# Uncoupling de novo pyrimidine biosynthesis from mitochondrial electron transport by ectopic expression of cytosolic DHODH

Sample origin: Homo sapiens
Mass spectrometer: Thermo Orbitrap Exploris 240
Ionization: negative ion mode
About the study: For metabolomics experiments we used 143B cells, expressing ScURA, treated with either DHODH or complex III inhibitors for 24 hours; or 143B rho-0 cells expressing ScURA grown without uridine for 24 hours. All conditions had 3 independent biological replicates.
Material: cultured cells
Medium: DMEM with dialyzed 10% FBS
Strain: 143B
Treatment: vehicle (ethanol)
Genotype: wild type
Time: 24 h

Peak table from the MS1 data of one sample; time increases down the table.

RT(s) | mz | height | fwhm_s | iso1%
925 | 707.734 | 2.0e5 | 28 | -
925 | 603.771 | 2.0e5 | 22 | -
925 | 348.868 | 1.5e5 | 18 | -
925 | 117.019 | 1.4e5 | 21 | -
926 | 680.734 | 2.9e5 | 20 | -
926 | 558.795 | 2.9e5 | 11 | -
926 | 515.802 | 2.0e5 | 10 | -
926 | 856.672 | 2.0e5 | 13 | -
926 | 639.761 | 1.6e5 | 9 | -
926 | 287.899 | 1.6e5 | 10 | -
926 | 735.717 | 1.3e5 | 9 | -
927 | 60.986 | 7.4e5 | 4 | -
927 | 487.818 | 4.1e5 | 28 | -
927 | 462.819 | 3.8e5 | 22 | -
927 | 430.849 | 3.8e5 | 36 | -
927 | 601.770 | 3.2e5 | 17 | -
927 | 536.813 | 2.8e5 | 41 | -
927 | 621.766 | 2.2e5 | 11 | -
927 | 450.810 | 2.1e5 | 7 | -
927 | 595.785 | 1.5e5 | 8 | -
927 | 89.043 | 1.3e5 | 19 | -
928 | 434.836 | 6.2e5 | 23 | -
928 | 432.815 | 4.4e5 | 15 | -
928 | 442.823 | 4.2e5 | 20 | -
928 | 541.783 | 2.4e5 | 17 | -
928 | 246.904 | 1.2e5 | 10 | -
928 | 409.855 | 1.1e5 | 9 | -
929 | 116.929 | 4.4e5 | 8 | -
929 | 576.771 | 1.9e5 | 9 | -
929 | 627.751 | 1.5e5 | 8 | -
929 | 672.746 | 1.4e5 | 12 | -
929 | 539.782 | 1.2e5 | 6 | -
930 | 401.850 | 5.5e5 | 28 | -
930 | 452.831 | 1.9e5 | 21 | -
930 | 331.000 | 1.5e5 | 10 | -
930 | 312.876 | 9.6e4 | 14 | -
931 | 409.837 | 4.3e5 | 13 | -
931 | 354.853 | 1.2e5 | 7 | -
932 | 521.787 | 3.2e5 | 15 | -
932 | 658.751 | 1.7e5 | 20 | -
932 | 566.782 | 1.7e5 | 12 | -
932 | 399.848 | 1.6e5 | 11 | -
932 | 102.056 | 1.5e5 | 10 | -
932 | 722.725 | 1.4e5 | 6 | -
932 | 128.035 | 7.8e4 | 10 | -
933 | 470.841 | 3.0e5 | 46 | -
933 | 609.757 | 2.7e5 | 8 | -
933 | 340.858 | 2.1e5 | 45 | -
933 | 220.887 | 1.9e5 | 25 | -
933 | 61.011 | 1.1e5 | 8 | -
933 | 97.041 | 9.5e4 | 6 | -
933 | 320.886 | 2.0e5 | 24 | -
933 | 213.150 | 1.8e5 | 51 | -
933 | 417.824 | 1.5e5 | 18 | -
933 | 63.809 | 9.7e4 | 6 | -
933 | 594.765 | 9.3e4 | 9 | -
934 | 87.045 | 2.3e5 | 52 | -
934 | 590.743 | 2.0e5 | 10 | -
934 | 470.806 | 2.0e5 | 20 | -
934 | 502.789 | 1.6e5 | 12 | -
934 | 642.777 | 1.5e5 | 9 | -
935 | 162.960 | 1.1e6 | 11 | -
935 | 226.864 | 3.6e5 | 37 | -
935 | 460.818 | 2.6e5 | 7 | -
935 | 163.062 | 2.2e5 | 19 | -
935 | 503.792 | 2.0e5 | 19 | -
935 | 635.739 | 1.2e5 | 10 | -
936 | 60.986 | 5.8e5 | 6 | -
936 | 574.769 | 3.2e5 | 32 | -
936 | 281.161 | 2.7e5 | 65 | -
936 | 407.835 | 2.3e5 | 39 | -
936 | 427.832 | 1.7e5 | 20 | -
936 | 94.993 | 1.6e5 | 30 | -
936 | 558.795 | 1.4e5 | 6 | -
936 | 165.041 | 1.2e5 | 11 | -
937 | 552.787 | 3.8e5 | 26 | -
937 | 342.895 | 3.3e5 | 18 | -
937 | 468.805 | 2.9e5 | 9 | -
937 | 415.822 | 2.6e5 | 11 | -
937 | 98.967 | 1.8e5 | 67 | -
937 | 547.767 | 1.5e5 | 14 | -
937 | 582.756 | 1.5e5 | 8 | -
937 | 568.784 | 1.4e5 | 6 | -
938 | 486.815 | 4.0e5 | 28 | -
938 | 480.814 | 2.5e5 | 19 | -
938 | 450.810 | 1.8e5 | 6 | -
938 | 213.186 | 1.5e5 | 8 | -
938 | 156.952 | 1.1e5 | 9 | -
939 | 196.939 | 1.7e6 | 9 | -
939 | 257.240 | 4.0e5 | 25 | -
941 | 364.877 | 5.0e5 | 13 | -
941 | 464.817 | 2.7e5 | 6 | -
941 | 494.786 | 1.4e5 | 11 | -
941 | 404.869 | 1.3e5 | 5 | -
941 | 176.961 | 1.3e5 | 22 | -
941 | 121.030 | 1.2e5 | 8 | -
941 | 99.045 | 9.4e4 | 7 | -
942 | 446.823 | 3.5e5 | 34 | -
942 | 83.025 | 3.1e5 | 10 | -
942 | 396.844 | 2.8e5 | 9 | -
942 | 420.841 | 1.6e5 | 25 | -
942 | 500.823 | 1.4e5 | 11 | -
942 | 516.798 | 1.2e5 | 12 | -
942 | 113.024 | 1.2e5 | 9 | -
942 | 166.994 | 1.1e5 | 8 | -
943 | 224.166 | 2.3e5 | 26 | -
943 | 658.751 | 1.8e5 | 7 | -
943 | 539.781 | 1.6e5 | 7 | -
943 | 143.108 | 1.6e5 | 8 | -
943 | 91.040 | 1.0e5 | 7 | -
944 | 389.841 | 2.2e5 | 5 | -
944 | 194.906 | 2.1e5 | 18 | -
944 | 462.797 | 2.0e5 | 17 | -
944 | 63.809 | 1.0e5 | 10 | -
946 | 60.987 | 5.8e5 | 13 | -
946 | 89.043 | 1.6e5 | 15 | -
946 | 60.968 | 1.2e5 | 10 | -
947 | 162.960 | 6.9e5 | 6 | -
947 | 478.841 | 2.4e5 | 31 | -
947 | 335.876 | 2.3e5 | 7 | -
947 | 346.866 | 1.8e5 | 27 | -
947 | 314.880 | 1.5e5 | 17 | -
947 | 428.828 | 1.4e5 | 8 | -
948 | 165.041 | 2.1e5 | 10 | -
949 | 199.000 | 1.3e5 | 39 | -
950 | 582.769 | 1.9e5 | 22 | -
950 | 560.787 | 1.4e5 | 14 | -
950 | 200.174 | 1.2e5 | 10 | -
951 | 285.271 | 1.9e5 | 15 | -
951 | 270.216 | 1.6e5 | 13 | -
951 | 166.994 | 1.5e5 | 7 | -
951 | 380.851 | 4.0e5 | 30 | -
951 | 324.885 | 2.8e5 | 10 | -
951 | 90.971 | 1.7e5 | 22 | -
951 | 302.890 | 1.2e5 | 8 | -
952 | 298.906 | 2.8e5 | 22 | -
952 | 199.134 | 1.8e5 | 25 | -
952 | 185.112 | 1.1e5 | 9 | -
952 | 502.789 | 9.9e4 | 4 | -
953 | 100.986 | 8.9e5 | 13 | -
953 | 84.009 | 1.7e5 | 25 | -
953 | 358.869 | 1.5e5 | 22 | -
953 | 566.795 | 1.2e5 | 18 | -
953 | 100.040 | 8.2e4 | 10 | -
954 | 212.913 | 4.9e5 | 34 | -
954 | 111.020 | 1.5e5 | 12 | -
955 | 96.970 | 5.1e5 | 27 | -
955 | 213.150 | 1.7e5 | 13 | -
955 | 544.813 | 1.6e5 | 9 | -
956 | 274.887 | 4.3e5 | 31 | -
956 | 218.921 | 3.9e5 | 39 | -
956 | 162.982 | 1.8e5 | 28 | -
956 | 129.092 | 1.5e5 | 7 | -
956 | 82.030 | 1.5e5 | 7 | -
956 | 115.077 | 1.3e5 | 18 | -
957 | 416.866 | 7.0e5 | 42 | -
957 | 438.848 | 5.3e5 | 22 | -
957 | 454.822 | 2.8e5 | 22 | -
957 | 494.815 | 2.0e5 | 23 | -
958 | 614.812 | 3.4e5 | 36 | -
958 | 410.858 | 3.1e5 | 31 | -
958 | 216.925 | 1.5e5 | 6 | -
959 | 156.946 | 1.1e6 | 48 | -
959 | 131.071 | 1.8e5 | 29 | -
960 | 432.840 | 3.5e5 | 19 | -
960 | 636.794 | 2.8e5 | 10 | -
960 | 630.787 | 2.3e5 | 24 | -
960 | 89.043 | 1.4e5 | 8 | -
961 | 196.939 | 2.1e6 | 18 | -
961 | 94.993 | 2.7e5 | 20 | -
961 | 213.186 | 1.7e5 | 51 | -
962 | 255.224 | 2.3e5 | 57 | -
963 | 435.843 | 1.4e5 | 9 | -
964 | 106.041 | 6.5e5 | 6 | -
964 | 78.959 | 3.9e5 | 45 | -
964 | 234.895 | 2.5e5 | 30 | -
964 | 95.025 | 1.8e5 | 5 | -
965 | 94.990 | 2.4e5 | 11 | -
965 | 658.777 | 2.2e5 | 12 | -
965 | 652.768 | 1.7e5 | 19 | -
965 | 213.150 | 1.5e5 | 14 | -
965 | 60.986 | 5.3e5 | 19 | -
965 | 87.009 | 2.3e5 | 13 | -
965 | 162.982 | 1.9e5 | 21 | -
965 | 116.960 | 1.7e5 | 12 | -
965 | 184.961 | 1.5e5 | 21 | -
966 | 60.999 | 5.8e5 | 5 | -
968 | 156.946 | 1.3e6 | 5 | -
968 | 91.040 | 1.2e5 | 7 | -
969 | 252.905 | 1.1e5 | 17 | -
971 | 109.041 | 9.0e5 | 7 | -
971 | 136.052 | 2.8e5 | 22 | -
971 | 97.041 | 2.4e5 | 7 | -
972 | 196.939 | 2.1e6 | 10 | -
972 | 641.090 | 1.3e5 | 7 | -
973 | 98.967 | 1.8e5 | 13 | -
974 | 90.971 | 2.0e5 | 52 | -
975 | 570.849 | 6.5e5 | 43 | -
975 | 60.986 | 5.3e5 | 9 | -
975 | 78.959 | 3.7e5 | 4 | -
975 | 226.864 | 3.4e5 | 9 | -
975 | 102.056 | 1.8e5 | 7 | -
975 | 324.885 | 1.6e5 | 10 | -
977 | 586.823 | 1.8e5 | 17 | -
979 | 199.134 | 1.7e5 | 22 | -
979 | 428.822 | 1.3e5 | 11 | -
980 | 156.946 | 1.7e6 | 48 | -
981 | 128.997 | 1.8e5 | 32 | -
981 | 270.216 | 1.5e5 | 9 | -
981 | 90.934 | 8.6e4 | 7 | -
981 | 157.123 | 2.7e5 | 20 | -
981 | 143.108 | 1.9e5 | 37 | -
981 | 92.025 | 1.3e5 | 7 | -
981 | 185.082 | 1.2e5 | 10 | -
981 | 161.046 | 1.2e5 | 7 | -
981 | 171.067 | 1.0e5 | 7 | -
981 | 148.098 | 9.6e4 | 10 | -
982 | 162.982 | 2.1e5 | 9 | -
982 | 271.228 | 1.6e5 | 81 | -
983 | 83.025 | 1.2e6 | 5 | -
983 | 106.041 | 7.5e5 | 6 | -
983 | 68.014 | 4.7e5 | 9 | -
983 | 91.030 | 2.2e5 | 7 | -
983 | 63.809 | 1.2e5 | 29 | -
984 | 394.884 | 9.6e5 | 60 | -
984 | 60.986 | 5.7e5 | 7 | -
985 | 592.830 | 4.7e5 | 44 | -
985 | 84.009 | 2.5e5 | 13 | -
985 | 86.025 | 1.7e5 | 14 | -
985 | 71.014 | 1.3e5 | 14 | -
986 | 78.959 | 5.5e5 | 23 | -
986 | 60.999 | 4.8e5 | 11 | -
986 | 117.019 | 2.3e5 | 22 | -
986 | 559.858 | 1.5e5 | 7 | -
986 | 131.071 | 1.3e5 | 5 | -
987 | 82.030 | 2.8e5 | 11 | -
987 | 111.020 | 1.3e5 | 9 | -
987 | 113.024 | 1.2e5 | 11 | -
988 | 406.840 | 2.1e5 | 10 | -
988 | 418.842 | 1.5e5 | 7 | -
988 | 102.056 | 1.3e5 | 16 | -
988 | 205.160 | 1.3e5 | 30 | -
988 | 254.221 | 9.4e4 | 7 | -
990 | 98.967 | 1.8e5 | 22 | -
991 | 331.000 | 1.4e5 | 12 | -
992 | 396.860 | 1.9e5 | 25 | -
992 | 165.041 | 1.3e5 | 22 | -
992 | 293.176 | 1.1e5 | 17 | -
993 | 658.829 | 1.8e5 | 14 | -
995 | 166.994 | 1.6e5 | 33 | -
996 | 438.848 | 1.8e5 | 7 | -
996 | 89.043 | 1.6e5 | 22 | -
996 | 93.001 | 1.4e5 | 11 | -
996 | 90.934 | 1.3e5 | 6 | -
996 | 270.869 | 1.2e5 | 8 | -
998 | 285.271 | 2.5e5 | 37 | -
998 | 157.087 | 2.4e5 | 89 | -
998 | 88.040 | 1.2e5 | 12 | -
999 | 430.993 | 2.0e5 | 15 | -
1000 | 255.224 | 1.9e5 | 13 | -
1001 | 281.161 | 2.3e5 | 12 | -
1001 | 111.020 | 1.4e5 | 14 | -
1002 | 746.812 | 2.9e5 | 26 | -
1002 | 230.914 | 2.2e5 | 18 | -
1003 | 175.960 | 3.2e5 | 32 | -
1003 | 352.924 | 1.1e5 | 7 | -
1004 | 216.925 | 2.3e5 | 29 | -
1004 | 394.872 | 1.5e5 | 7 | -
1005 | 410.849 | 2.0e5 | 6 | -
1006 | 191.020 | 3.7e5 | 54 | -
1006 | 68.996 | 2.6e5 | 20 | -
1006 | 165.041 | 1.4e5 | 7 | -
1007 | 61.002 | 2.5e5 | 12 | -
1007 | 71.014 | 1.6e5 | 5 | -
1007 | 61.005 | 1.3e5 | 13 | -
1008 | 196.939 | 2.0e6 | 12 | -
1009 | 75.009 | 5.4e5 | 76 | -
1009 | 548.854 | 1.5e5 | 12 | -
1010 | 331.000 | 1.6e5 | 8 | -
1010 | 131.071 | 1.3e5 | 19 | -
1011 | 258.913 | 6.9e5 | 4 | -
1011 | 438.848 | 3.5e5 | 6 | -
1012 | 100.986 | 5.7e5 | 4 | -
1012 | 239.140 | 3.5e5 | 4 | -
1012 | 193.108 | 1.6e5 | 8 | -
1012 | 61.006 | 1.3e5 | 8 | -
1013 | 115.076 | 1.6e5 | 41 | -
1013 | 148.052 | 1.4e5 | 7 | -
1014 | 526.885 | 7.4e5 | 50 | -
1014 | 234.936 | 3.1e5 | 22 | -
1014 | 724.831 | 2.9e5 | 25 | -
1014 | 97.041 | 1.5e5 | 25 | -
1014 | 256.241 | 1.5e5 | 8 | -
1015 | 372.902 | 1.4e6 | 80 | -
1015 | 83.025 | 1.3e6 | 4 | -
1015 | 106.041 | 1.2e6 | 4 | -
1015 | 548.866 | 9.7e5 | 62 | -
1015 | 109.041 | 7.3e5 | 5 | -
1015 | 68.014 | 4.8e5 | 5 | -
1015 | 86.025 | 2.4e5 | 31 | -
1015 | 388.867 | 1.8e5 | 7 | -
1015 | 550.842 | 1.7e5 | 10 | -
1015 | 254.221 | 1.1e5 | 8 | -
1016 | 274.882 | 4.8e5 | 29 | -
1016 | 374.878 | 2.7e5 | 42 | -
1016 | 249.885 | 2.7e5 | 57 | -
1016 | 396.860 | 2.1e5 | 15 | -
1016 | 470.879 | 1.0e5 | 6 | -
1018 | 196.939 | 1.9e6 | 10 | -
1018 | 60.986 | 5.6e5 | 9 | -
1018 | 234.923 | 2.5e5 | 53 | -
1018 | 87.045 | 2.2e5 | 28 | -
1018 | 230.914 | 1.4e5 | 9 | -
1018 | 410.858 | 1.4e5 | 18 | -
1018 | 213.186 | 1.3e5 | 6 | -
1019 | 214.937 | 3.7e5 | 43 | -
1019 | 176.961 | 2.7e5 | 31 | -
1019 | 256.918 | 2.0e5 | 8 | -
1020 | 61.000 | 5.8e5 | 8 | -
1020 | 272.924 | 1.9e5 | 8 | -
1020 | 89.043 | 1.7e5 | 22 | -
1021 | 199.170 | 6.1e5 | 81 | -
1021 | 270.216 | 1.9e5 | 14 | -
1022 | 199.134 | 2.2e5 | 24 | -
1023 | 430.993 | 1.9e5 | 25 | -
1023 | 271.228 | 1.6e5 | 39 | -
1024 | 83.025 | 1.0e6 | 7 | -
1024 | 109.041 | 5.3e5 | 6 | -
1024 | 74.025 | 3.0e5 | 41 | -
1024 | 111.020 | 2.4e5 | 10 | -
1024 | 82.030 | 2.4e5 | 7 | -
1024 | 60.981 | 1.4e5 | 22 | -
1024 | 428.822 | 1.3e5 | 20 | -
1024 | 394.872 | 1.7e5 | 11 | -
1025 | 60.986 | 4.6e5 | 8 | -
1025 | 61.011 | 1.4e5 | 6 | -
1026 | 162.982 | 2.5e5 | 16 | -
1026 | 406.840 | 1.4e5 | 7 | -
1026 | 199.000 | 1.3e5 | 12 | -
1028 | 89.024 | 4.0e5 | 21 | -
1029 | 90.934 | 1.5e5 | 6 | -
1029 | 88.040 | 9.3e4 | 6 | -
1030 | 171.103 | 5.2e5 | 14 | -
1030 | 102.056 | 1.7e5 | 16 | -
1030 | 331.000 | 1.4e5 | 13 | -
1031 | 83.025 | 6.2e5 | 9 | -
1031 | 61.007 | 1.5e5 | 18 | -
1031 | 374.878 | 1.5e5 | 8 | -
1032 | 248.887 | 2.4e5 | 25 | -
1032 | 128.997 | 1.8e5 | 19 | -
1032 | 165.041 | 1.7e5 | 9 | -
1032 | 105.056 | 1.3e5 | 10 | -
1033 | 94.993 | 2.3e5 | 7 | -
1033 | 90.971 | 1.5e5 | 16 | -
1035 | 281.249 | 4.6e5 | 7 | -
1035 | 253.217 | 4.1e5 | 54 | -
1035 | 255.224 | 1.9e5 | 32 | -
1035 | 185.155 | 1.8e5 | 18 | -
1035 | 372.890 | 1.5e5 | 8 | -
1035 | 63.809 | 1.2e5 | 47 | -
1035 | 316.897 | 1.1e5 | 6 | -
1036 | 196.939 | 1.9e6 | 16 | -
1036 | 89.043 | 1.7e5 | 8 | -
1038 | 162.960 | 3.0e5 | 8 | -
1039 | 175.960 | 2.0e5 | 10 | -
1040 | 165.041 | 1.6e5 | 5 | -
1040 | 61.000 | 5.1e5 | 8 | -
1040 | 185.118 | 3.3e5 | 22 | -
1042 | 176.961 | 1.7e5 | 10 | -
1044 | 60.986 | 7.0e5 | 5 | -
1044 | 60.999 | 5.9e5 | 10 | -
1044 | 143.071 | 2.1e5 | 38 | -
1044 | 213.150 | 1.7e5 | 63 | -
1044 | 61.005 | 1.5e5 | 8 | -
1044 | 102.064 | 1.2e5 | 7 | -
1045 | 199.134 | 2.4e5 | 20 | -
1046 | 128.997 | 3.0e5 | 8 | -
1046 | 184.961 | 2.2e5 | 86 | -
1046 | 89.043 | 1.3e5 | 8 | -
1047 | 196.939 | 1.6e6 | 32 | -
1047 | 157.087 | 1.6e5 | 9 | -
1048 | 101.024 | 3.3e5 | 39 | -
1048 | 269.249 | 2.4e5 | 55 | -
1049 | 162.982 | 1.9e5 | 4 | -
1050 | 174.954 | 1.9e5 | 37 | -
1050 | 212.913 | 1.5e5 | 21 | -
1053 | 185.155 | 1.4e5 | 18 | -
1054 | 162.960 | 4.5e5 | 7 | -
1054 | 226.864 | 4.2e5 | 9 | -
1054 | 122.968 | 2.1e5 | 20 | -
1055 | 235.121 | 4.0e5 | 16 | -
1055 | 438.848 | 2.4e5 | 23 | -
1055 | 60.968 | 1.6e5 | 6 | -
1055 | 274.887 | 1.3e5 | 11 | -
1056 | 430.993 | 2.5e5 | 18 | -
1056 | 98.967 | 1.9e5 | 20 | -
1056 | 636.794 | 1.6e5 | 8 | -
1057 | 61.000 | 5.5e5 | 8 | -
1057 | 143.071 | 2.3e5 | 17 | -
1058 | 60.986 | 5.3e5 | 7 | -
